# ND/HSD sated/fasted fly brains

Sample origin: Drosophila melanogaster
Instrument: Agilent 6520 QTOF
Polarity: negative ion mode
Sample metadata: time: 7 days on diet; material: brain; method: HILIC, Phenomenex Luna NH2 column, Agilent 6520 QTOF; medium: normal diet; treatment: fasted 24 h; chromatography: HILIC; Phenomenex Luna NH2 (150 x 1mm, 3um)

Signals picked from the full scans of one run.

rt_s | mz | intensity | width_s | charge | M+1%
961 | 248.872 | 8.4e2 | 19 | - | -
961 | 249.025 | 6.6e2 | 16 | - | -
962 | 270.878 | 1.2e3 | 10 | - | -
963 | 176.044 | 7.4e2 | 15 | - | -
964 | 984.005 | 7.6e2 | 5 | - | -
966 | 236.860 | 9.1e2 | 8 | - | -
968 | 154.011 | 1.3e3 | 10 | - | -
969 | 288.909 | 1.8e3 | 114 | - | -
970 | 204.914 | 1.1e3 | 32 | - | -
970 | 165.021 | 6.3e2 | 13 | - | -
971 | 293.891 | 1.1e3 | 11 | - | -
971 | 270.929 | 7.7e2 | 30 | - | -
972 | 131.083 | 9.0e2 | 14 | - | -
973 | 171.139 | 1.0e3 | 18 | - | -
973 | 190.898 | 6.4e2 | 59 | - | -
973 | 983.996 | 6.2e2 | 16 | - | -
974 | 255.233 | 1.5e3 | 13 | - | -
974 | 248.870 | 1.3e3 | 32 | - | -
974 | 150.940 | 1.3e3 | 104 | - | -
974 | 194.901 | 9.7e2 | 9 | - | -
974 | 212.910 | 9.1e2 | 30 | - | -
974 | 176.929 | 7.8e2 | 8 | - | -
974 | 217.001 | 6.4e2 | 37 | - | -
975 | 134.971 | 6.9e2 | 37 | - | -
976 | 283.267 | 6.8e2 | 6 | - | -
978 | 294.888 | 9.0e2 | 20 | - | -
979 | 122.967 | 8.1e2 | 38 | - | -
979 | 222.885 | 6.7e2 | 22 | - | -
980 | 293.888 | 1.3e3 | 6 | - | -
980 | 880.016 | 1.1e3 | 8 | - | -
980 | 1034.981 | 7.2e2 | 17 | - | -
981 | 255.231 | 1.2e3 | 5 | - | -
981 | 196.912 | 7.6e2 | 10 | - | -
982 | 352.857 | 1.2e3 | 30 | - | -
983 | 114.926 | 1.7e3 | 80 | - | -
984 | 188.903 | 1.5e3 | 34 | - | -
985 | 236.863 | 1.1e3 | 17 | - | -
986 | 235.181 | 6.5e2 | 13 | - | -
986 | 152.931 | 6.3e2 | 8 | - | -
987 | 214.913 | 1.3e3 | 21 | - | -
987 | 150.937 | 7.7e2 | 10 | - | -
987 | 176.044 | 7.0e2 | 9 | - | -
988 | 269.065 | 1.1e3 | 16 | - | -
988 | 335.900 | 7.7e2 | 30 | - | -
988 | 156.987 | 7.4e2 | 41 | - | -
989 | 194.938 | 1.2e3 | 37 | - | -
990 | 171.139 | 7.4e2 | 7 | - | -
991 | 257.928 | 6.2e2 | 12 | - | -
992 | 255.234 | 1.3e3 | 28 | - | -
992 | 152.933 | 7.4e2 | 20 | - | -
993 | 270.878 | 1.5e3 | 12 | - | -
994 | 173.104 | 1.7e3 | 33 | - | -
994 | 248.867 | 1.1e3 | 6 | - | -
994 | 156.984 | 7.1e2 | 8 | - | -
994 | 98.952 | 6.6e2 | 19 | - | -
995 | 248.971 | 1.1e3 | 9 | - | -
995 | 880.022 | 1.1e3 | 19 | - | -
995 | 283.262 | 7.9e2 | 20 | - | -
995 | 335.903 | 6.9e2 | 15 | - | -
995 | 337.896 | 6.6e2 | 21 | - | -
996 | 188.903 | 1.5e3 | 25 | - | -
996 | 293.890 | 1.1e3 | 11 | - | -
997 | 220.887 | 1.6e3 | 33 | - | -
997 | 140.937 | 8.4e2 | 52 | - | -
997 | 366.888 | 6.4e2 | 20 | - | -
1001 | 236.863 | 1.2e3 | 22 | - | -
1001 | 283.268 | 8.3e2 | 8 | - | -
1002 | 214.916 | 1.2e3 | 15 | - | -
1002 | 248.871 | 1.1e3 | 16 | - | -
1002 | 294.889 | 9.8e2 | 10 | - | -
1003 | 311.901 | 9.5e2 | 39 | - | -
1004 | 325.017 | 7.7e2 | 10 | - | -
1005 | 212.910 | 8.8e2 | 29 | - | -
1006 | 188.903 | 1.5e3 | 27 | - | -
1008 | 248.970 | 1.2e3 | 18 | - | -
1008 | 196.906 | 9.8e2 | 29 | - | -
1009 | 176.043 | 9.6e2 | 9 | - | -
1010 | 1030.012 | 7.8e2 | 84 | - | -
1012 | 98.951 | 6.3e2 | 7 | - | -
1014 | 270.882 | 1.6e3 | 46 | - | -
1014 | 274.881 | 1.1e3 | 40 | - | -
1015 | 396.864 | 9.7e2 | 29 | - | -
1016 | 474.838 | 9.6e2 | 10 | - | -
1016 | 325.021 | 6.7e2 | 12 | - | -
1017 | 217.082 | 1.4e3 | 11 | - | -
1017 | 983.999 | 7.9e2 | 37 | - | -
1017 | 337.897 | 6.4e2 | 12 | - | -
1019 | 192.903 | 1.7e3 | 84 | - | -
1021 | 150.936 | 1.2e3 | 17 | - | -
1021 | 259.918 | 6.4e2 | 33 | - | -
1022 | 248.869 | 8.8e2 | 14 | - | -
1022 | 442.862 | 8.8e2 | 21 | - | -
1023 | 220.888 | 9.7e2 | 21 | - | -
1023 | 248.974 | 8.8e2 | 7 | - | -
1027 | 335.900 | 7.8e2 | 25 | - | -
1028 | 155.948 | 1.7e3 | 6 | - | -
1028 | 311.899 | 9.5e2 | 12 | - | -
1028 | 283.263 | 8.5e2 | 43 | - | -
1030 | 192.954 | 7.8e2 | 8 | - | -
1030 | 325.018 | 6.4e2 | 27 | - | -
1031 | 248.969 | 8.8e2 | 7 | - | -
1031 | 337.895 | 8.1e2 | 9 | - | -
1032 | 115.077 | 6.8e2 | 47 | - | -
1033 | 275.107 | 7.2e2 | 18 | - | -
1035 | 412.822 | 6.2e2 | 45 | - | -
1036 | 138.940 | 1.6e3 | 56 | - | -
1037 | 194.902 | 6.9e2 | 24 | - | -
1038 | 98.952 | 8.3e2 | 15 | - | -
1039 | 248.973 | 1.2e3 | 9 | - | -
1039 | 268.902 | 7.4e2 | 18 | - | -
1041 | 198.954 | 6.4e2 | 10 | - | -
1043 | 196.909 | 1.2e3 | 8 | - | -
1043 | 442.866 | 1.1e3 | 13 | - | -
1044 | 293.891 | 1.7e3 | 39 | - | -
1044 | 255.232 | 1.4e3 | 34 | - | -
1045 | 194.938 | 1.3e3 | 46 | - | -
1045 | 173.103 | 1.2e3 | 49 | - | -
1045 | 220.885 | 8.3e2 | 4 | - | -
1046 | 248.870 | 7.4e2 | 35 | - | -
1046 | 132.032 | 7.3e2 | 18 | - | -
1047 | 270.883 | 1.5e3 | 36 | - | -
1048 | 440.871 | 7.9e2 | 57 | - | -
1048 | 325.017 | 6.6e2 | 28 | - | -
1049 | 255.234 | 1.2e3 | 8 | - | -
1049 | 272.883 | 7.5e2 | 12 | - | -
1049 | 283.265 | 6.8e2 | 6 | - | -
1050 | 395.870 | 6.7e2 | 6 | - | -
1051 | 171.138 | 7.0e2 | 73 | - | -
1051 | 208.069 | 6.7e2 | 14 | - | -
1052 | 346.877 | 7.2e2 | 39 | - | -
1052 | 199.168 | 6.8e2 | 10 | - | -
1053 | 220.888 | 9.1e2 | 12 | - | -
1054 | 188.905 | 9.1e2 | 31 | - | -
1054 | 967.999 | 6.9e2 | 25 | - | -
1055 | 214.913 | 1.9e3 | 56 | - | -
1055 | 337.899 | 1.1e3 | 35 | - | -
1055 | 350.050 | 7.6e2 | 18 | - | -
1056 | 196.905 | 1.4e3 | 23 | - | -
1056 | 173.099 | 1.1e3 | 16 | - | -
1057 | 293.892 | 1.7e3 | 15 | - | -
1057 | 268.900 | 7.0e2 | 21 | - | -
1058 | 318.887 | 6.7e2 | 21 | - | -
1059 | 272.883 | 8.1e2 | 30 | - | -
1060 | 335.905 | 1.0e3 | 11 | - | -
1062 | 289.910 | 8.0e2 | 23 | - | -
1063 | 255.234 | 1.1e3 | 28 | - | -
1063 | 414.866 | 8.4e2 | 16 | - | -
1063 | 371.868 | 7.9e2 | 25 | - | -
1064 | 194.936 | 1.4e3 | 16 | - | -
1065 | 143.106 | 9.1e2 | 11 | - | -
1066 | 258.037 | 1.7e3 | 11 | - | -
1066 | 444.863 | 8.2e2 | 63 | - | -
1066 | 476.841 | 6.6e2 | 13 | - | -
1067 | 137.937 | 8.8e2 | 26 | - | -
1069 | 475.842 | 6.5e2 | 8 | - | -
1072 | 248.971 | 1.2e3 | 25 | - | -
1073 | 215.914 | 6.8e2 | 17 | - | -
1074 | 311.902 | 1.3e3 | 74 | - | -
1075 | 289.909 | 9.0e2 | 13 | - | -
1075 | 165.019 | 7.1e2 | 36 | - | -
1075 | 239.018 | 6.7e2 | 9 | - | -
1076 | 176.045 | 7.9e2 | 22 | - | -
1077 | 312.900 | 1.4e3 | 40 | - | -
1077 | 270.883 | 1.2e3 | 35 | - | -
1078 | 192.902 | 1.3e3 | 7 | - | -
1078 | 290.907 | 7.9e2 | 18 | - | -
1078 | 259.920 | 6.3e2 | 11 | - | -
1079 | 287.911 | 1.9e3 | 83 | - | -
1079 | 397.862 | 1.3e3 | 20 | - | -
1079 | 338.900 | 9.2e2 | 9 | - | -
1080 | 395.871 | 1.1e3 | 11 | - | -
1083 | 442.866 | 1.5e3 | 48 | 1 | 30
1083 | 121.030 | 1.0e3 | 40 | - | -
1084 | 156.947 | 1.7e3 | 7 | - | -
1086 | 289.906 | 8.8e2 | 12 | - | -
1086 | 254.903 | 7.1e2 | 27 | - | -
1087 | 255.233 | 1.2e3 | 36 | - | -
1087 | 1041.041 | 9.6e2 | 66 | - | -
1087 | 1030.005 | 9.1e2 | 8 | - | -
1088 | 289.909 | 8.0e2 | 33 | - | -
1088 | 152.933 | 6.6e2 | 62 | - | -
1090 | 233.061 | 7.4e2 | 8 | - | -
1091 | 318.889 | 6.6e2 | 18 | - | -
1091 | 367.885 | 6.5e2 | 35 | - | -
1092 | 476.838 | 1.0e3 | 23 | - | -
1092 | 439.875 | 6.4e2 | 45 | - | -
1093 | 490.801 | 7.9e2 | 53 | - | -
1093 | 98.952 | 7.3e2 | 25 | - | -
1093 | 235.923 | 6.9e2 | 17 | - | -
1093 | 415.872 | 6.3e2 | 25 | - | -
1094 | 294.890 | 1.7e3 | 82 | - | -
1095 | 176.046 | 7.3e2 | 16 | - | -
1095 | 270.931 | 6.6e2 | 13 | - | -
1097 | 274.881 | 1.8e3 | 100 | - | -
1098 | 536.804 | 7.2e2 | 21 | - | -
1098 | 165.023 | 7.0e2 | 28 | - | -
1100 | 248.973 | 1.5e3 | 27 | - | -
1100 | 150.936 | 1.3e3 | 66 | - | -
1100 | 259.920 | 8.8e2 | 25 | - | -
1101 | 209.934 | 9.9e2 | 32 | - | -
1103 | 138.941 | 1.1e3 | 36 | - | -
1103 | 143.044 | 6.4e2 | 8 | - | -
1103 | 198.957 | 6.3e2 | 23 | - | -
1104 | 198.952 | 8.4e2 | 8 | - | -
1104 | 517.854 | 7.3e2 | 16 | - | -
1104 | 435.084 | 6.7e2 | 15 | - | -
1105 | 194.938 | 1.6e3 | 39 | - | -
1105 | 304.059 | 9.7e2 | 7 | - | -
1105 | 535.805 | 8.3e2 | 17 | - | -
1105 | 328.059 | 7.3e2 | 22 | - | -
1105 | 372.870 | 6.9e2 | 11 | - | -
1106 | 173.101 | 1.2e3 | 18 | - | -
1106 | 283.265 | 9.5e2 | 23 | - | -
1106 | 344.031 | 8.3e2 | 17 | - | -
1107 | 173.108 | 8.8e2 | 10 | - | -
1107 | 439.872 | 7.2e2 | 9 | - | -
1110 | 272.089 | 1.7e3 | 24 | - | -
1110 | 248.971 | 1.4e3 | 10 | - | -
1111 | 500.838 | 8.9e2 | 32 | 1 | 48
1111 | 115.078 | 6.6e2 | 20 | - | -
1114 | 259.921 | 1.1e3 | 22 | - | -
1114 | 304.062 | 1.1e3 | 16 | - | -
1114 | 354.856 | 9.6e2 | 47 | - | -
1114 | 519.850 | 7.8e2 | 22 | - | -
1114 | 372.865 | 7.4e2 | 49 | - | -
1114 | 290.908 | 6.5e2 | 21 | - | -
1115 | 338.070 | 1.6e3 | 9 | - | -
1115 | 132.936 | 1.3e3 | 28 | - | -
1115 | 171.138 | 8.4e2 | 43 | - | -
1115 | 138.938 | 8.2e2 | 13 | - | -
1116 | 196.905 | 1.3e3 | 21 | - | -
1116 | 458.828 | 6.3e2 | 14 | - | -
1116 | 134.973 | 6.3e2 | 39 | - | -
1117 | 192.904 | 8.4e2 | 23 | - | -
1119 | 194.940 | 1.6e3 | 13 | - | -
1119 | 338.066 | 1.6e3 | 24 | - | -
1120 | 143.107 | 9.4e2 | 17 | - | -
1121 | 257.925 | 1.2e3 | 40 | - | -
1121 | 290.910 | 6.8e2 | 7 | - | -
1122 | 440.872 | 1.8e3 | 33 | - | -
1122 | 157.125 | 1.2e3 | 21 | - | -
1122 | 612.782 | 1.1e3 | 9 | 1 | 45
1122 | 501.835 | 6.4e2 | 10 | - | -
1123 | 594.776 | 1.3e3 | 20 | 1 | 45
1123 | 311.904 | 1.2e3 | 23 | - | -
1123 | 150.934 | 1.1e3 | 16 | - | -
1123 | 490.803 | 1.1e3 | 27 | - | -
1124 | 312.903 | 1.6e3 | 53 | 1 | 30
1124 | 552.817 | 1.5e3 | 17 | 1 | 46
1124 | 430.835 | 1.5e3 | 26 | - | -
1124 | 255.233 | 1.3e3 | 20 | - | -
1124 | 533.812 | 1.1e3 | 15 | - | -
1124 | 372.865 | 1.0e3 | 7 | - | -
1124 | 371.867 | 9.5e2 | 5 | - | -
1124 | 455.834 | 9.1e2 | 16 | - | -
1124 | 638.782 | 8.6e2 | 15 | - | -
1124 | 208.069 | 7.0e2 | 64 | - | -
1125 | 376.138 | 1.8e3 | 5 | - | -
1125 | 366.985 | 1.4e3 | 8 | - | -
1125 | 517.851 | 1.2e3 | 8 | - | -
1125 | 203.069 | 1.2e3 | 6 | - | -
1125 | 318.887 | 1.1e3 | 34 | - | -
1125 | 500.840 | 1.0e3 | 10 | - | -
1125 | 656.789 | 9.7e2 | 16 | - | -
1125 | 380.906 | 9.0e2 | 25 | - | -
1125 | 152.932 | 8.7e2 | 7 | - | -
1125 | 289.108 | 8.2e2 | 6 | - | -
1125 | 372.870 | 7.8e2 | 12 | - | -
1125 | 198.957 | 7.2e2 | 14 | - | -
1125 | 260.919 | 7.2e2 | 36 | - | -
1125 | 461.187 | 6.9e2 | 6 | - | -
1125 | 441.873 | 6.8e2 | 31 | - | -
1126 | 518.848 | 1.9e3 | 33 | - | -
1126 | 156.946 | 1.8e3 | 74 | - | -
1126 | 502.995 | 1.1e3 | 5 | - | -
1126 | 239.035 | 9.5e2 | 6 | - | -
1126 | 439.877 | 8.0e2 | 18 | - | -
1126 | 333.024 | 7.5e2 | 7 | - | -
1127 | 319.097 | 1.4e3 | 8 | - | -
1127 | 272.883 | 7.7e2 | 12 | - | -
1128 | 128.036 | 1.1e3 | 8 | - | -
1128 | 170.045 | 7.9e2 | 9 | - | -
1129 | 194.938 | 1.9e3 | 13 | - | -
1129 | 157.123 | 1.6e3 | 66 | - | -
1129 | 144.067 | 1.4e3 | 8 | - | -
1129 | 189.059 | 1.4e3 | 12 | - | -
1130 | 305.081 | 9.7e2 | 9 | - | -
1130 | 983.998 | 8.7e2 | 115 | - | -
1130 | 381.960 | 7.9e2 | 5 | - | -
1131 | 504.077 | 1.2e3 | 6 | - | -
1131 | 365.986 | 8.4e2 | 7 | - | -
1131 | 197.025 | 7.7e2 | 5 | - | -
1131 | 141.018 | 6.6e2 | 22 | - | -
1132 | 270.880 | 8.2e2 | 8 | - | -
1133 | 59.015 | 1.5e3 | 11 | - | -
1133 | 369.988 | 1.3e3 | 10 | - | -
1133 | 58.030 | 1.1e3 | 9 | - | -
1133 | 283.263 | 7.0e2 | 10 | - | -
1134 | 1000.923 | 1.5e3 | 47 | - | -
1134 | 691.973 | 1.2e3 | 14 | - | -
1134 | 387.042 | 1.1e3 | 7 | - | -
1134 | 1030.014 | 9.9e2 | 26 | - | -
1134 | 278.016 | 9.2e2 | 6 | - | -
1134 | 968.000 | 8.2e2 | 50 | - | -
1134 | 176.930 | 7.6e2 | 34 | - | -
1134 | 355.992 | 7.3e2 | 13 | - | -
1135 | 138.939 | 9.4e2 | 17 | - | -
1135 | 218.005 | 7.5e2 | 8 | - | -
1135 | 175.163 | 6.8e2 | 9 | - | -
1136 | 374.000 | 9.2e2 | 8 | - | -
1136 | 300.049 | 8.8e2 | 5 | - | -
1138 | 192.906 | 8.5e2 | 8 | - | -
1138 | 691.983 | 7.3e2 | 20 | - | -
1139 | 475.847 | 6.8e2 | 4 | - | -
1142 | 358.896 | 7.7e2 | 8 | - | -
1142 | 285.107 | 6.2e2 | 5 | - | -
1143 | 136.042 | 1.6e3 | 6 | - | -
1143 | 210.936 | 1.5e3 | 6 | - | -
1143 | 198.973 | 1.4e3 | 6 | - | -
1143 | 257.944 | 1.1e3 | 6 | - | -
1143 | 187.115 | 9.9e2 | 6 | - | -
1143 | 260.938 | 8.1e2 | 6 | - | -
1143 | 137.953 | 7.3e2 | 6 | - | -
1143 | 118.034 | 6.9e2 | 6 | - | -
1143 | 243.017 | 6.8e2 | 8 | - | -
1144 | 255.251 | 1.3e3 | 6 | - | -
1144 | 518.863 | 1.2e3 | 4 | - | -
1144 | 112.954 | 1.0e3 | 6 | - | -
1144 | 192.920 | 9.5e2 | 6 | - | -
1144 | 466.964 | 8.5e2 | 4 | - | -
1144 | 430.848 | 8.1e2 | 6 | - | -
1144 | 147.047 | 8.0e2 | 4 | - | -
1144 | 152.947 | 7.8e2 | 7 | - | -
1145 | 329.047 | 1.9e3 | 6 | - | -
1145 | 337.915 | 1.9e3 | 6 | - | -
1145 | 208.952 | 1.3e3 | 6 | - | -
1145 | 152.061 | 1.0e3 | 6 | - | -
1145 | 440.977 | 8.0e2 | 6 | - | -
1146 | 157.140 | 1.4e3 | 6 | - | -
1146 | 956.981 | 1.0e3 | 17 | - | -
1146 | 259.937 | 9.6e2 | 6 | - | -
1146 | 473.855 | 8.2e2 | 9 | - | -
1146 | 77.055 | 7.5e2 | 6 | - | -
1146 | 416.285 | 7.2e2 | 6 | - | -
1146 | 283.282 | 6.4e2 | 6 | - | -
1147 | 344.023 | 9.3e2 | 11 | - | -
1147 | 588.960 | 7.0e2 | 12 | - | -
1148 | 619.329 | 7.6e2 | 12 | - | -
1148 | 525.080 | 7.1e2 | 6 | - | -
1148 | 577.828 | 6.3e2 | 12 | - | -
1149 | 506.964 | 1.7e3 | 6 | - | -
1149 | 198.959 | 1.3e3 | 9 | - | -
1149 | 524.976 | 1.2e3 | 6 | - | -
1149 | 430.980 | 1.1e3 | 11 | - | -
1149 | 345.022 | 1.0e3 | 9 | - | -
1149 | 654.928 | 9.0e2 | 9 | - | -
1149 | 602.952 | 8.3e2 | 4 | - | -
1149 | 577.958 | 6.4e2 | 7 | - | -
1150 | 480.967 | 1.9e3 | 9 | - | -
1150 | 500.966 | 1.4e3 | 9 | - | -
1150 | 384.979 | 1.3e3 | 7 | - | -
1150 | 414.981 | 1.2e3 | 8 | - | -
1150 | 259.923 | 1.1e3 | 25 | - | -
1150 | 404.890 | 1.1e3 | 9 | - | -
1150 | 619.322 | 1.1e3 | 8 | - | -
1150 | 500.848 | 9.5e2 | 17 | - | -
1150 | 488.959 | 8.2e2 | 7 | - | -
1150 | 311.910 | 7.4e2 | 7 | - | -
1150 | 283.269 | 7.0e2 | 8 | - | -
1151 | 257.927 | 1.5e3 | 26 | - | -
1151 | 422.897 | 1.3e3 | 5 | - | -
1151 | 558.944 | 9.7e2 | 10 | - | -
1151 | 267.942 | 9.4e2 | 9 | - | -
1151 | 88.047 | 8.1e2 | 8 | - | -
1151 | 268.941 | 6.9e2 | 7 | - | -
1152 | 344.928 | 1.8e3 | 8 | - | -
1152 | 578.829 | 1.5e3 | 11 | - | -
1152 | 138.945 | 1.1e3 | 13 | - | -
1152 | 492.959 | 9.3e2 | 9 | - | -
1152 | 196.921 | 9.2e2 | 15 | - | -
1153 | 475.849 | 1.8e3 | 9 | - | -
1153 | 456.839 | 1.6e3 | 10 | - | -
1154 | 395.872 | 1.6e3 | 10 | - | -
1154 | 518.852 | 1.6e3 | 24 | - | -
1154 | 312.906 | 1.4e3 | 15 | - | -
1154 | 260.923 | 8.9e2 | 7 | - | -
1154 | 621.335 | 7.0e2 | 15 | - | -
1155 | 114.022 | 8.5e2 | 6 | - | -
1156 | 628.058 | 1.4e3 | 8 | - | -
1156 | 133.015 | 1.1e3 | 12 | - | -
1156 | 439.879 | 8.5e2 | 22 | - | -
1156 | 504.862 | 7.1e2 | 10 | - | -
1157 | 398.867 | 1.5e3 | 12 | - | -
1157 | 330.900 | 1.5e3 | 7 | - | -
1157 | 380.912 | 9.6e2 | 12 | - | -
1157 | 442.871 | 7.3e2 | 16 | - | -
1157 | 408.870 | 7.2e2 | 4 | - | -
1158 | 214.918 | 1.4e3 | 8 | - | -
1158 | 302.535 | 1.1e3 | 10 | - | -
1158 | 143.110 | 8.5e2 | 12 | - | -
